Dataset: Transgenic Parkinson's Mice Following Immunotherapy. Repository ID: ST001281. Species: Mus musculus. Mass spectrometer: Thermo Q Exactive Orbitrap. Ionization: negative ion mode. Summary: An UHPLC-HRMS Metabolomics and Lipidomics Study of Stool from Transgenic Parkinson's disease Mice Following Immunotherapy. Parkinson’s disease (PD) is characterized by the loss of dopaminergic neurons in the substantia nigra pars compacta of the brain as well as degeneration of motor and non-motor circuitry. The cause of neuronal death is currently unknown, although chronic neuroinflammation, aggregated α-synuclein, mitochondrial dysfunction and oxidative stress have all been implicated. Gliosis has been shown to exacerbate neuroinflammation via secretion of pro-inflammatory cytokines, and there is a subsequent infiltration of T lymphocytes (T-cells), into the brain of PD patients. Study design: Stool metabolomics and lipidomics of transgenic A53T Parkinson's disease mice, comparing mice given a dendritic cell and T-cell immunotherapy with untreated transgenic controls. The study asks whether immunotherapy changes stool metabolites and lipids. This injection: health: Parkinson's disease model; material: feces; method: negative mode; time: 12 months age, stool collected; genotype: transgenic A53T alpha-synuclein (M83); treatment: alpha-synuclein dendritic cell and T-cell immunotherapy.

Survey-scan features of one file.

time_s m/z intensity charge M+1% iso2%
742 521.030 2.0e4 - - -
744 765.643 4.8e4 - - -
744 384.864 2.3e4 - - -
744 704.959 1.4e4 - - -
744 656.931 1.6e4 - - -
745 696.652 2.4e4 1 68 -
745 248.994 2.0e4 - - -
745 384.999 1.4e4 - - -
745 248.918 3.8e4 - - -
745 384.856 2.6e4 - - -
746 385.009 2.1e4 - - -
747 248.928 2.5e4 - - -
747 928.739 2.4e4 - - -
749 248.989 1.8e4 - - -
752 740.678 3.6e4 - - -
752 834.681 1.4e4 - - -
753 741.682 1.7e4 - - -
754 776.640 3.6e4 - - -
754 708.117 2.0e4 - - -
755 248.994 2.0e4 - - -
756 777.644 1.9e4 - - -
756 249.002 3.8e4 - - -
756 227.015 1.6e4 - - -
757 384.895 1.4e4 - - -
757 520.847 1.4e4 - - -
757 248.974 6.0e4 - - -
757 656.931 1.6e4 - - -
759 714.048 1.5e4 - - -
759 384.857 2.6e4 - - -
759 520.787 2.2e4 - - -
761 806.650 2.8e4 1 55 -
761 685.012 1.4e4 - - -
762 248.926 2.2e4 - - -
762 838.676 1.5e4 - - -
764 226.967 3.7e4 - - -
765 703.024 1.8e4 - - -
765 248.919 3.9e4 - - -
765 248.997 3.0e4 - - -
765 699.188 1.6e4 - - -
768 248.994 2.0e4 - - -
768 384.999 1.4e4 - - -
768 248.935 1.4e4 - - -
769 787.055 1.9e4 - - -
769 249.001 4.1e4 - - -
769 385.015 2.8e4 - - -
769 227.014 1.7e4 - - -
770 447.144 1.4e4 - - -
771 698.034 1.9e4 - - -
771 401.123 1.7e4 - - -
771 791.049 1.7e4 - - -
773 742.079 1.4e4 - - -
774 681.080 3.6e4 - - -
775 700.032 2.0e4 - - -
775 696.099 2.0e4 - - -
775 843.746 1.9e4 - - -
776 710.668 2.3e4 1 47 -
776 778.655 6.5e4 1 47 15
776 248.986 1.6e4 - - -
780 685.172 2.8e4 - - -
780 747.164 1.5e4 - - -
780 822.681 2.8e4 - - -
780 740.082 1.5e4 - - -
780 765.014 1.4e4 - - -
781 694.102 3.2e4 - - -
781 790.655 6.4e4 - - -
782 771.105 1.4e4 - - -
782 633.103 2.4e4 - - -
782 669.063 1.8e4 - - -
782 823.685 1.5e4 - - -
783 248.921 3.0e4 - - -
783 722.668 2.7e4 - - -
783 734.988 2.0e4 - - -
783 520.798 1.9e4 - - -
783 808.666 1.9e4 - - -
783 748.617 1.8e4 1 60 -
783 533.530 1.8e4 - - -
784 791.659 3.4e4 1 37 -
784 248.974 4.4e4 - - -
784 712.050 1.5e4 - - -
784 672.161 1.5e4 - - -
785 635.411 1.6e4 - - -
785 723.670 1.5e4 - - -
788 248.974 5.2e4 - - -
788 767.110 1.8e4 - - -
788 641.032 1.4e4 - - -
788 624.869 1.4e4 - - -
789 249.002 3.6e4 - - -
789 248.923 3.0e4 - - -
789 385.015 2.4e4 - - -
789 521.033 2.2e4 - - -
789 384.863 2.0e4 - - -
790 852.691 2.3e4 - - -
790 697.093 1.8e4 - - -
790 672.994 2.6e4 - - -
790 248.994 2.0e4 - - -
790 789.052 2.0e4 - - -
791 892.723 2.3e4 - - -
791 687.170 2.3e4 - - -
791 644.128 1.7e4 - - -
792 248.974 5.2e4 - - -
792 645.122 4.4e4 - - -
793 507.515 1.7e4 - - -
793 668.068 1.5e4 - - -
793 248.998 2.8e4 - - -
793 385.008 1.8e4 - - -
793 521.023 1.6e4 - - -
794 649.515 6.1e4 - - -
794 862.685 1.8e4 - - -
794 384.856 2.2e4 - - -
794 520.788 1.9e4 - - -
795 832.568 1.8e4 - - -
795 650.518 2.5e4 - - -
795 647.119 1.9e4 - - -
795 248.928 1.5e4 - - -
797 248.973 4.8e4 - - -
797 660.142 1.7e4 - - -
798 706.580 4.0e4 - - -
798 638.040 1.8e4 - - -
798 956.770 1.7e4 - - -
798 831.565 3.1e4 - - -
799 661.134 2.5e4 - - -
799 637.036 5.9e4 - - -
799 617.090 1.8e4 - - -
800 484.250 1.6e4 - - -
800 520.784 1.5e4 - - -
800 248.974 4.5e4 - - -
800 730.061 1.7e4 - - -
801 248.919 3.0e4 - - -
801 249.005 2.4e4 - - -
801 521.043 1.6e4 - - -
801 724.683 6.3e4 1 47 -
801 639.034 3.6e4 - - -
802 793.674 5.6e4 1 30 -
802 623.180 1.4e4 - - -
803 658.144 2.1e4 - - -
803 675.149 1.7e4 - - -
803 720.136 1.6e4 - - -
803 670.997 3.7e4 - - -
803 605.071 1.7e4 - - -
803 982.784 1.6e4 - - -
806 837.700 2.5e4 - - -
806 603.075 3.8e4 1 30 -
807 248.974 4.9e4 - - -
807 836.697 4.1e4 - - -
808 248.921 2.7e4 - - -
808 768.710 2.2e4 - - -
808 384.860 1.7e4 - - -
808 659.138 5.7e4 - - -
808 678.549 5.0e4 - - -
808 706.120 2.1e4 - - -
808 749.003 1.5e4 - - -
809 671.156 4.4e4 - - -
809 248.997 3.1e4 - - -
809 906.738 1.4e4 - - -
809 673.154 3.5e4 - - -
809 834.682 1.6e4 - - -
810 384.853 1.7e4 - - -
812 520.877 2.8e4 - - -
813 679.551 1.5e4 - - -
814 248.928 3.5e4 - - -
814 249.002 3.0e4 - - -
814 248.989 2.3e4 - - -
814 384.874 2.3e4 - - -
814 385.005 2.0e4 - - -
814 447.256 1.4e4 - - -
815 456.219 3.7e4 - - -
817 845.761 4.4e4 1 67 26
817 683.014 1.5e4 - - -
817 632.109 1.7e4 - - -
817 304.914 1.6e4 - - -
818 249.005 1.6e4 - - -
818 248.993 1.4e4 - - -
819 646.127 1.4e4 - - -
820 248.924 2.7e4 - - -
820 520.800 1.6e4 - - -
821 436.877 1.4e4 - - -
823 738.699 1.5e4 1 62 -
824 806.685 1.8e4 - - -
825 602.081 1.5e4 - - -
827 850.712 1.4e4 - - -
828 401.926 1.5e4 - - -
828 818.687 2.4e4 1 53 -
829 751.702 1.5e4 - - -
830 248.915 1.8e4 - - -
830 750.699 2.6e4 - - -
832 520.877 1.8e4 - - -
832 249.002 3.7e4 - - -
832 385.014 2.5e4 - - -
832 227.014 1.5e4 - - -
833 707.006 1.5e4 - - -
834 248.927 1.7e4 - - -
835 984.800 1.9e4 1 51 -
836 1242.960 1.5e4 1 76 -
840 344.094 1.5e4 - - -
840 521.030 1.6e4 - - -
840 520.801 1.4e4 - - -
842 385.011 1.9e4 - - -
842 988.794 1.5e4 - - -
842 820.702 2.6e4 1 52 -
843 834.756 3.7e4 1 58 -
